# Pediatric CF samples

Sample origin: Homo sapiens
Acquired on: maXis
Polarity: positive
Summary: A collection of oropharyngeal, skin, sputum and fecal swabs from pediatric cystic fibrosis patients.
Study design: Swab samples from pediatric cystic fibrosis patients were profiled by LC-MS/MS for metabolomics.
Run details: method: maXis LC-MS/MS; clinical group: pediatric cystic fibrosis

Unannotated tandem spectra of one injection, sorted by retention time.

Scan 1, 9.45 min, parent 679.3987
321.0570 <8>
337.0969 <12>
365.1304 <27>
366.1361 <9>
537.4858 <13>
549.2625 <11>
662.6102 <8>
677.3869 <25>
677.4736 <7>
679.3995 <100>

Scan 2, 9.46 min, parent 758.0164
117.0910 <24>
157.1187 <18>
175.1315 <19>
184.0717 <29>
233.1738 <20>
447.2911 <21>
560.5073 <18>
563.3720 <22>
755.5499 <31>
758.0144 <100>

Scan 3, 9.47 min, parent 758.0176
117.0910 <45>
175.1331 <26>
184.0722 <19>
215.1419 <20>
233.1747 <23>
389.2463 <22>
447.2916 <28>
505.3326 <24>
755.5318 <37>
758.0196 <100>

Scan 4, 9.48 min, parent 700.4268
184.0741 <31>
303.0500 <20>
311.2924 <17>
321.0575 <100>
322.0634 <18>
339.2958 <14>
349.0524 <36>
367.0632 <32>
377.1205 <27>
423.1260 <18>

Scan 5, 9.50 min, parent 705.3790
184.0732 <39>
361.1648 <17>
362.1621 <4>
365.1340 <8>
447.1956 <13>
476.2356 <16>
649.3230 <9>
702.9415 <5>
703.5185 <10>
705.3795 <100>

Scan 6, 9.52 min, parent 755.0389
117.0908 <69>
157.1231 <30>
175.1323 <82>
186.1237 <65>
233.1729 <100>
273.1843 <36>
291.2141 <39>
389.2550 <37>
447.2950 <38>
563.3731 <37>

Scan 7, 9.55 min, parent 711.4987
115.0771 <15>
117.0889 <33>
209.1180 <18>
229.1376 <13>
281.1794 <14>
707.4036 <33>
708.3997 <100>
709.4048 <47>
709.4916 <20>
709.5355 <14>

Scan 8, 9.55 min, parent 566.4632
135.0759 <7>
171.1400 <8>
175.1444 <8>
217.1011 <12>
282.2614 <7>
311.2935 <100>
311.3440 <7>
317.3169 <8>
563.3362 <8>
564.3599 <8>

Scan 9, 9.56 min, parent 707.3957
184.0722 <4>
295.0080 <2>
365.1353 <2>
521.1940 <2>
577.2639 <4>
595.2667 <2>
651.3336 <12>
652.3397 <5>
705.3822 <5>
707.3963 <100>

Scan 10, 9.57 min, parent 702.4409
223.0219 <20>
249.0037 <17>
267.0153 <15>
276.9968 <8>
295.0071 <100>
296.0114 <17>
313.0174 <88>
314.0194 <8>
369.0818 <28>
425.1433 <12>

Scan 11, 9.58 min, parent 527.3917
123.0415 <5>
133.1004 <4>
203.1786 <5>
313.3022 <8>
459.3618 <5>
524.3892 <5>
525.3085 <4>
525.3495 <6>
525.4092 <5>
527.3923 <100>

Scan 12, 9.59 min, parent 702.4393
223.0227 <17>
249.0019 <22>
267.0102 <12>
276.9977 <8>
295.0076 <100>
296.0108 <10>
313.0176 <65>
314.0214 <8>
369.0797 <23>
425.1415 <9>

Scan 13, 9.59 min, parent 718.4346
237.0027 <40>
239.0887 <40>
264.9965 <53>
283.0090 <51>
311.0011 <47>
311.0755 <46>
323.1440 <46>
329.0145 <56>
367.1327 <42>
423.1961 <100>

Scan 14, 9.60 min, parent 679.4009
337.1042 <26>
338.1064 <15>
365.1346 <58>
366.1390 <17>
367.1286 <11>
624.3363 <11>
676.3673 <11>
677.3775 <31>
677.4633 <15>
679.4014 <100>

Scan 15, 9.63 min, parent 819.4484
151.0786 <10>
345.3541 <9>
365.1353 <22>
378.3098 <11>
409.0826 <15>
505.3241 <9>
507.3627 <12>
817.0222 <12>
817.5562 <16>
819.4522 <100>

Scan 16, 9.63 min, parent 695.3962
419.2069 <5>
521.2709 <5>
565.2684 <2>
593.3260 <12>
594.3304 <2>
621.3240 <10>
639.3232 <6>
693.3818 <6>
693.4512 <6>
695.3967 <100>

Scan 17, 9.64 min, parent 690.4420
211.0238 <84>
229.0323 <60>
255.0123 <23>
283.0067 <48>
301.0173 <100>
302.0209 <24>
311.0731 <15>
323.1464 <14>
357.0782 <39>
687.4550 <15>

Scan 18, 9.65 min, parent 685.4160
177.0178 <30>
223.0263 <34>
249.0000 <87>
251.0143 <20>
267.0115 <67>
295.0061 <100>
296.0148 <20>
297.0208 <20>
313.0176 <58>
323.0726 <25>

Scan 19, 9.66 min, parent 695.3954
521.2687 <8>
565.2614 <5>
593.3296 <15>
594.3318 <5>
595.3382 <5>
621.3195 <7>
639.3355 <8>
693.3879 <14>
693.4547 <10>
695.3978 <100>

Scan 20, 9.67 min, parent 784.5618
117.0916 <52>
157.1241 <41>
175.1316 <100>
184.0729 <92>
233.1749 <71>
234.1751 <36>
505.3323 <37>
737.4885 <36>
782.5665 <80>
784.5711 <79>

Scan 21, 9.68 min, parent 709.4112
315.0338 <3>
577.2596 <4>
579.2701 <6>
651.3342 <8>
652.3373 <3>
653.3491 <8>
654.3545 <3>
707.3961 <63>
709.4114 <100>

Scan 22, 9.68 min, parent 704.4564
223.0217 <18>
249.0026 <16>
267.0121 <27>
295.0084 <47>
297.0222 <98>
313.0174 <37>
315.0332 <100>
369.0807 <16>
371.0959 <25>
427.1559 <15>

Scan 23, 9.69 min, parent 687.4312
225.0371 <16>
249.0025 <16>
251.0189 <22>
255.0138 <13>
267.0144 <11>
295.0084 <30>
297.0218 <100>
298.0276 <24>
301.0174 <16>
315.0329 <73>

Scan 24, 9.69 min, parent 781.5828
117.0901 <81>
157.1212 <31>
175.1321 <100>
184.0727 <49>
215.1436 <34>
233.1740 <84>
291.2147 <58>
357.7724 <26>
505.3317 <26>
779.4536 <48>

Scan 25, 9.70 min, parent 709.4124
337.1031 <3>
577.2595 <3>
579.2742 <5>
651.3345 <9>
652.3419 <3>
653.3527 <9>
654.3521 <3>
707.3976 <56>
709.4128 <100>

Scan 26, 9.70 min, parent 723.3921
337.1023 <2>
424.2051 <2>
555.2100 <1>
593.2640 <1>
611.2685 <4>
612.2796 <1>
667.3300 <18>
668.3323 <6>
721.4136 <7>
723.3926 <100>

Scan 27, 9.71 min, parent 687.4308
211.0216 <10>
225.0374 <25>
251.0186 <13>
269.0298 <12>
295.0102 <8>
297.0233 <100>
313.0204 <8>
315.0346 <74>
316.0355 <12>
371.0995 <14>

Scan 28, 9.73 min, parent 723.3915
337.1030 <16>
413.2646 <10>
414.2678 <2>
537.1949 <2>
593.2688 <2>
611.2616 <5>
667.3267 <20>
668.3377 <8>
721.4117 <10>
723.3902 <100>

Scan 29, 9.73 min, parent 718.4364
236.9983 <21>
239.0900 <22>
293.0641 <21>
309.0260 <16>
323.1459 <33>
367.1344 <21>
423.1984 <100>
424.2029 <20>
497.2690 <23>
525.2676 <21>

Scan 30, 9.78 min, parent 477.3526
95.0885 <3>
151.1084 <4>
171.0129 <3>
226.1348 <2>
233.0716 <2>
235.2037 <3>
304.2070 <3>
308.1012 <3>
368.3491 <3>
477.3522 <100>

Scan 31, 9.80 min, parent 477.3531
95.0917 <5>
105.0671 <4>
109.0657 <6>
137.1015 <6>
161.1320 <4>
219.1709 <5>
291.1120 <6>
387.2270 <6>
427.3533 <4>
477.3517 <100>

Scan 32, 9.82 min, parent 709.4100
337.1032 <13>
365.1362 <11>
597.2951 <5>
651.3312 <5>
653.3502 <15>
706.1447 <5>
706.4808 <8>
707.4003 <19>
707.4703 <17>
709.4108 <100>

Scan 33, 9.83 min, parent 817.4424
175.1358 <9>
184.0703 <16>
287.0394 <9>
477.3533 <12>
478.3629 <11>
607.3329 <12>
786.5352 <9>
814.6339 <14>
815.5508 <9>
817.4456 <100>

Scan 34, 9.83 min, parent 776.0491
157.1209 <90>
175.1312 <100>
184.0744 <54>
233.1728 <60>
423.1309 <49>
479.1890 <47>
535.2461 <43>
553.2626 <42>
609.3281 <70>
773.5626 <50>

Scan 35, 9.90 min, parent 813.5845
117.0900 <89>
157.1262 <79>
175.1305 <100>
233.1728 <90>
244.1641 <68>
291.2130 <80>
483.3438 <56>
503.3254 <68>
811.5504 <64>
811.5997 <62>

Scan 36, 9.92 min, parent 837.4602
291.2138 <9>
295.2260 <12>
309.2773 <12>
311.2919 <18>
312.2940 <9>
338.1133 <9>
833.4634 <9>
835.4832 <10>
835.7057 <13>
837.4608 <100>

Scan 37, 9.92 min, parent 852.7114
155.1080 <8>
191.1058 <9>
209.0129 <7>
229.1445 <9>
239.1432 <9>
283.2601 <100>
284.2661 <29>
849.4739 <14>
850.4592 <14>
852.7061 <26>

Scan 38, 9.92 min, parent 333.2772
105.0319 <74>
105.0546 <10>
105.0750 <6>
106.0378 <6>
149.0597 <100>
150.0677 <4>
151.0719 <9>
213.0861 <6>
240.2659 <7>
249.1586 <6>

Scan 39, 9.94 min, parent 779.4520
117.0920 <4>
175.1335 <6>
233.1758 <4>
337.1033 <6>
505.3317 <4>
679.4365 <4>
776.4445 <4>
777.4337 <10>
777.5458 <6>
779.4539 <100>

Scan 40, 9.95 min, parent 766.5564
117.0899 <37>
157.1189 <30>
175.1333 <43>
233.1706 <28>
283.2637 <39>
365.1387 <46>
763.4551 <77>
763.5745 <39>
764.4540 <55>
764.6581 <100>

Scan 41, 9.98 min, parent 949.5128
157.1018 <6>
179.1102 <5>
307.2642 <5>
533.3840 <8>
946.6450 <6>
946.7051 <5>
947.4980 <5>
947.5553 <7>
947.6873 <7>
949.5154 <100>

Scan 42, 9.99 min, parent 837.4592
203.1806 <5>
309.2773 <16>
310.2786 <6>
311.2957 <5>
735.3907 <5>
781.4076 <8>
835.4513 <9>
835.5222 <5>
835.6067 <6>
837.4575 <100>

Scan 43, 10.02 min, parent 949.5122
209.1182 <6>
423.3612 <6>
533.3782 <11>
534.3876 <8>
809.4885 <6>
945.7346 <6>
946.7217 <6>
947.5374 <12>
947.7150 <11>
949.5104 <100>

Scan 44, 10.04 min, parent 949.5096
443.3474 <9>
463.1245 <7>
533.3751 <19>
759.3582 <7>
945.7179 <7>
946.5731 <9>
946.7128 <8>
947.6677 <6>
947.7336 <13>
949.5205 <100>

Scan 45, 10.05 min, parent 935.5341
298.1747 <9>
327.0568 <10>
337.0988 <10>
449.0761 <8>
465.0751 <9>
501.3082 <12>
591.4527 <13>
933.5067 <38>
933.5921 <10>
935.5360 <100>

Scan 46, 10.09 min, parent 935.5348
148.0899 <7>
175.1284 <7>
239.1652 <7>
282.2550 <8>
425.3767 <7>
450.0729 <14>
932.6242 <13>
933.5164 <50>
933.7039 <14>
935.5303 <100>

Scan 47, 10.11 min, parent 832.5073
309.2792 <19>
335.1520 <14>
379.1352 <17>
409.2195 <18>
435.1954 <25>
481.2009 <20>
537.2679 <100>
538.2677 <25>
639.3398 <62>
640.3363 <21>

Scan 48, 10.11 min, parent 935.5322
261.2245 <6>
283.2627 <10>
449.0686 <7>
491.3687 <7>
931.6755 <7>
933.5195 <80>
933.6091 <12>
933.6636 <11>
933.7085 <12>
935.5263 <100>

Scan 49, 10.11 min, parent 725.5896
116.0775 <9>
215.1450 <9>
250.1595 <9>
284.2569 <9>
302.1998 <8>
439.3147 <8>
509.3990 <8>
721.4979 <10>
723.5389 <17>
725.5799 <100>

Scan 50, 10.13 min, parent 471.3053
123.1252 <6>
147.0867 <5>
150.0606 <8>
152.9999 <6>
177.1602 <6>
198.1449 <9>
239.1766 <7>
284.2685 <9>
469.3941 <7>
471.3024 <100>

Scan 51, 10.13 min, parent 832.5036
309.2744 <18>
321.0193 <18>
367.0266 <26>
377.0861 <14>
481.2079 <16>
537.2631 <100>
538.2710 <23>
639.3345 <78>
640.3459 <29>
829.6308 <15>

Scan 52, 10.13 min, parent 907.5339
329.2914 <5>
429.3748 <6>
471.3076 <14>
836.0358 <5>
903.5099 <7>
903.6899 <5>
904.5388 <5>
905.5220 <25>
905.6412 <7>
907.5346 <100>

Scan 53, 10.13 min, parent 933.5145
227.1776 <9>
365.1308 <9>
449.0667 <11>
465.0644 <10>
467.0887 <11>
522.1257 <11>
523.1412 <14>
653.2773 <19>
931.6736 <18>
933.5129 <100>

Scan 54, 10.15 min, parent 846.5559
353.0151 <14>
355.0284 <100>
356.0262 <17>
411.0906 <34>
429.1008 <9>
467.1486 <10>
485.1642 <19>
541.2263 <18>
597.2869 <12>
844.5769 <33>

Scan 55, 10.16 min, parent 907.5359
175.1090 <7>
215.1310 <9>
293.2072 <14>
471.3024 <26>
837.4522 <8>
904.6195 <7>
905.4291 <8>
905.5123 <21>
905.6061 <8>
907.5345 <100>

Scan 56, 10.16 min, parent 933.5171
421.0656 <6>
521.1199 <6>
522.1218 <7>
523.1324 <7>
652.2677 <7>
653.2661 <7>
929.6758 <7>
931.5245 <11>
931.7119 <9>
933.5140 <100>

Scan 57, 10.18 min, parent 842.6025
117.0925 <40>
175.1290 <53>
233.1731 <60>
244.1643 <21>
838.4626 <100>
839.4650 <70>
839.6326 <22>
840.4576 <24>
840.6503 <22>
842.5963 <33>

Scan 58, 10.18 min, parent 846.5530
175.1295 <10>
355.0310 <52>
356.0358 <15>
411.0884 <19>
505.3386 <9>
541.2171 <15>
679.4641 <10>
796.5345 <12>
815.5422 <11>
844.5756 <100>

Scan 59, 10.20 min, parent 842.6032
117.0920 <48>
157.1210 <50>
175.1313 <100>
186.1212 <51>
215.1477 <41>
233.1753 <76>
447.2970 <43>
838.4573 <50>
839.4670 <52>
842.6135 <52>

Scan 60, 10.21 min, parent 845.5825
117.0911 <30>
186.1231 <26>
233.1696 <26>
447.2942 <28>
563.3780 <33>
621.4174 <28>
842.0971 <46>
842.6004 <66>
843.1015 <69>
845.5842 <100>
